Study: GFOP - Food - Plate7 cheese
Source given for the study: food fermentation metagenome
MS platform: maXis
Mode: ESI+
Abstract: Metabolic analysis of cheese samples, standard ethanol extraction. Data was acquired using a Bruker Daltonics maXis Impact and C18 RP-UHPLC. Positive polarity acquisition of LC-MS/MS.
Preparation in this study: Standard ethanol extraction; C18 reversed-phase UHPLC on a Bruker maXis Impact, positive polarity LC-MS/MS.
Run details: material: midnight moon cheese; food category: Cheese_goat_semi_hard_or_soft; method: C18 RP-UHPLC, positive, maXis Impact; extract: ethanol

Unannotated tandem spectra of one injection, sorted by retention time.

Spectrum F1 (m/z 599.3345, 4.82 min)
**above 40% of base peak** 473.265	230.107
**10-40%** 474.269	376.216	331.154	296.191	245.123	217.128	197.124	120.079

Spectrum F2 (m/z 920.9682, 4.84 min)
**above 40% of base peak** 920.969	407.183	129.099
**10-40%** 408.187	390.158	310.132	230.145	226.113	159.088	136.070

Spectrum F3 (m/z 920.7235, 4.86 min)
**above 40% of base peak** 407.185	226.115	129.101
**10-40%** 920.719	408.190	390.161	343.229	230.146	159.090	136.075

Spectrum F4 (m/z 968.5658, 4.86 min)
**above 40% of base peak** 473.268
**10-40%** 968.564	496.306	474.272	397.238	298.172
**below 10%** 572.334	497.308	468.310	398.241

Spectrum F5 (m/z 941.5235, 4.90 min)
**above 40% of base peak** 941.524	421.167	292.126	136.074
**10-40%** 731.442	730.944	730.366	441.302	197.126	181.095

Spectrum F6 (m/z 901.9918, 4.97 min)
**above 40% of base peak** 726.414	725.411	583.318	489.233	227.100
**10-40%** 707.399	626.341	340.182	296.193	230.111

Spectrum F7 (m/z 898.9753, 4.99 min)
**above 40% of base peak** 725.409	707.398	583.316	489.231	296.192	230.110	227.099
**10-40%** 726.411	626.342	331.157

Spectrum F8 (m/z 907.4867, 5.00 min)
**above 40% of base peak** 878.480	878.147	877.814	877.480	725.409	583.315	340.159	296.192	226.151	197.126

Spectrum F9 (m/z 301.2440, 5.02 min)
**above 40% of base peak** 130.084	84.080
**10-40%** 147.111
**below 10%** 301.248	238.212	155.140	129.101	85.100	85.082

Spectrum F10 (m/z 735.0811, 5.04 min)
**above 40% of base peak** 310.210	292.125	227.101	215.134	211.142	205.094	188.068	187.142	86.096
**10-40%** 129.101

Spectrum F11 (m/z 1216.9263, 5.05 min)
**above 40% of base peak** 1151.676	1135.945	1135.613	1135.274	995.226	957.866	957.534	731.444	730.941	441.301

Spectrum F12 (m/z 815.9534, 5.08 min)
**above 40% of base peak** 226.151	197.126	173.126	169.132	136.074	120.079
**10-40%** 340.156	296.189	292.124	86.096

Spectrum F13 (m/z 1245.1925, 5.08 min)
**above 40% of base peak** 1172.974	1151.678	995.223	731.446	730.944	441.300	231.167	197.125
**10-40%** 1173.311	169.132

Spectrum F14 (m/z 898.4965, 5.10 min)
**above 40% of base peak** 855.471	854.970	798.927	798.427	742.388	741.886	668.355	231.167	169.131	136.073

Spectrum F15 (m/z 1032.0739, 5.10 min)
**above 40% of base peak** 681.910	681.408	421.166	342.232	310.207	292.125	197.126	169.130	136.073	120.078

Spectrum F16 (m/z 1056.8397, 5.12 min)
**above 40% of base peak** 922.161	921.828	731.444	730.943	441.302	310.209	231.167	197.126	169.131	136.074

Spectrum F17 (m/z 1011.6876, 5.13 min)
**above 40% of base peak** 796.880	796.380	722.848	719.319	657.326	397.159	323.167	298.172	231.167	120.079

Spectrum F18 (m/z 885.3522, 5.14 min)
**above 40% of base peak** 719.319	397.160	391.167	360.163	323.167	298.172	231.167	183.146	136.074	120.079

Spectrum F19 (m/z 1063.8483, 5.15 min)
**above 40% of base peak** 931.168	731.444	730.943	441.301	310.208	231.167	213.156	197.126	169.131	136.074

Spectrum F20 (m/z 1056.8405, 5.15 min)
**above 40% of base peak** 731.445	730.942	441.302	421.166	310.208	231.167	213.157	197.126	169.131	136.074

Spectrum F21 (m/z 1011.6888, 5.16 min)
**above 40% of base peak** 796.881	796.380	722.847	719.320	657.328	508.747	397.160	323.168	298.172	231.167

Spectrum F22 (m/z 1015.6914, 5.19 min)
**above 40% of base peak** 796.381	722.849	719.321	657.329	508.746	397.161	323.167	298.172	231.167	120.079

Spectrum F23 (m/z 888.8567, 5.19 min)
**above 40% of base peak** 719.320	397.160	391.168	360.164	323.167	298.172	269.103	231.167	136.074	120.079

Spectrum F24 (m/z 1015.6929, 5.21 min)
**above 40% of base peak** 796.379	719.321	657.330	648.323	397.160	323.167	298.173	231.167	136.074	120.079

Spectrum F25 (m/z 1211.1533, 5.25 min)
**above 40% of base peak** 1151.677	889.920	889.419	816.388	815.886	750.368	731.445	730.942	441.301	298.173

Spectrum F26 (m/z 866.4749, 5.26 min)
**above 40% of base peak** 734.382	604.810	604.309	519.759	519.257	484.242	483.740	231.168	143.116	136.074

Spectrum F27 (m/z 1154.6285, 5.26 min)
**above 40% of base peak** 1151.678	1001.504	1001.002	734.885	734.383	730.945	677.842	604.811	604.309	441.302

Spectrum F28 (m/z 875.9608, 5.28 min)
**above 40% of base peak** 618.326	519.760	519.256	484.240	483.739	231.167	171.148	143.117	136.073
**10-40%** 292.128

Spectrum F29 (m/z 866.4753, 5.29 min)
**above 40% of base peak** 734.382	677.843	604.810	604.311	592.790	519.259	483.740	231.168	169.131	143.116

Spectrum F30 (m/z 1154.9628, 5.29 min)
**above 40% of base peak** 1151.677	1001.508	1001.004	790.919	734.382	731.446	730.947	677.841	604.310	441.302

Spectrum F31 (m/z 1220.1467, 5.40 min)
**above 40% of base peak** 727.391	726.890
**10-40%** 1151.685	730.942	727.894	698.377	441.302	298.173	244.162	231.168

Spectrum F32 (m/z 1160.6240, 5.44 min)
**above 40% of base peak** 727.396	726.889
**10-40%** 727.895	662.344	541.292	499.278	340.157	296.194	244.162	197.125

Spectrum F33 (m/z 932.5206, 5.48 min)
**above 40% of base peak** 914.510	667.836	441.302	231.168	197.126	169.131	136.074
**10-40%** 801.424	730.944	292.125

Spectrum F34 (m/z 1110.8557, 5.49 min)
**above 40% of base peak** 727.393	726.892	300.188
**10-40%** 728.391	727.897	541.291	340.158	296.194	244.163	197.127

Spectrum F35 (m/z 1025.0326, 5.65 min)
**above 40% of base peak** 583.314	489.233	300.189	227.100	201.122
**10-40%** 340.183	340.156	298.175	197.127	173.126

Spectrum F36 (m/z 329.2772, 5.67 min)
**above 40% of base peak** 130.085	84.080
**10-40%** 149.060	147.112
**below 10%** 329.277	266.246	129.099	85.082

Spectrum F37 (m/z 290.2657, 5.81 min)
**above 40% of base peak** 242.244
**10-40%** 290.266	88.076
**below 10%** 272.254	243.247	118.085	74.038

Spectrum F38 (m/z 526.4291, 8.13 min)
**above 40% of base peak** 327.197	133.086
**10-40%** 328.201	283.172	239.149	177.113	134.091	89.061

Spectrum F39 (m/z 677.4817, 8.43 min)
**above 40% of base peak** 677.482
**below 10%** 184.071

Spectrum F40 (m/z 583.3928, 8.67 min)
**above 40% of base peak** 583.395
**below 10%** 558.011	57.461

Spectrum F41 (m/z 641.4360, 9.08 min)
**above 40% of base peak** 641.936	641.436
**below 10%** 641.309

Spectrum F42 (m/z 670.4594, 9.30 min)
**above 40% of base peak** 670.458
**below 10%** 667.404	233.177

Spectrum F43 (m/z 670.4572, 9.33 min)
**above 40% of base peak** 670.458
**below 10%** 668.412	667.402	622.028	506.341	389.250

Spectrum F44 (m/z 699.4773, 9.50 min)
**above 40% of base peak** 699.479
**below 10%** 699.398	699.348

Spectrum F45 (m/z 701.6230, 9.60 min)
**above 40% of base peak** 699.479	401.355	384.328
**10-40%** 699.980	698.967	698.476	666.605	665.600	402.359	385.329

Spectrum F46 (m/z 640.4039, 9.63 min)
**above 40% of base peak** 640.412
**below 10%** 617.925	617.409

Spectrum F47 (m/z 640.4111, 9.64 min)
**above 40% of base peak** 640.407
**10-40%** 617.407

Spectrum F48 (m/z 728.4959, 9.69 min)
**above 40% of base peak** 728.501
**below 10%** 563.378	447.295	389.262	117.089

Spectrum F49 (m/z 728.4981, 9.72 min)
**above 40% of base peak** 728.499
**below 10%** 679.459	621.423	233.170	186.125	117.092

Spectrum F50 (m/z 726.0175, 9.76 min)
**above 40% of base peak** 505.329	337.103

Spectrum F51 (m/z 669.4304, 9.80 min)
**above 40% of base peak** 669.433
**10-40%** 667.402
**below 10%** 646.931	646.426

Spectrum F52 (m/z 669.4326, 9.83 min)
**above 40% of base peak** 669.431
**10-40%** 667.399	646.426
**below 10%** 647.434	622.018	417.265	200.124

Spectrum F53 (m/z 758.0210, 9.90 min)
**above 40% of base peak** 758.022
**below 10%** 756.485	755.454	563.381	447.300	389.251

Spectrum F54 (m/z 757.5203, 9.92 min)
**above 40% of base peak** 757.518
**below 10%** 755.459	621.419	563.382	447.295	389.252	215.144	186.122	184.072	175.133

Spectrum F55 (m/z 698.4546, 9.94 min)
**above 40% of base peak** 698.453
**below 10%** 675.452

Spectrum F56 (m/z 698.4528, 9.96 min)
**above 40% of base peak** 698.453
**below 10%** 676.433	675.955	675.449

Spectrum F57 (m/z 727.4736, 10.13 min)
**above 40% of base peak** 727.473
**below 10%** 705.471	704.969	704.479	640.415	591.378	475.291	417.248	203.125	87.042

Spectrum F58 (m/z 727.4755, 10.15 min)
**above 40% of base peak** 727.474
**below 10%** 704.976	704.471	417.253

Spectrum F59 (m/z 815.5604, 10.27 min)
**above 40% of base peak** 815.562
**below 10%** 621.390	505.334	447.290	186.123

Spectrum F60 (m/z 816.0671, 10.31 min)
**above 40% of base peak** 816.063
**below 10%** 814.552	795.552	679.466	621.424	505.338	389.248	337.105	184.074	117.090
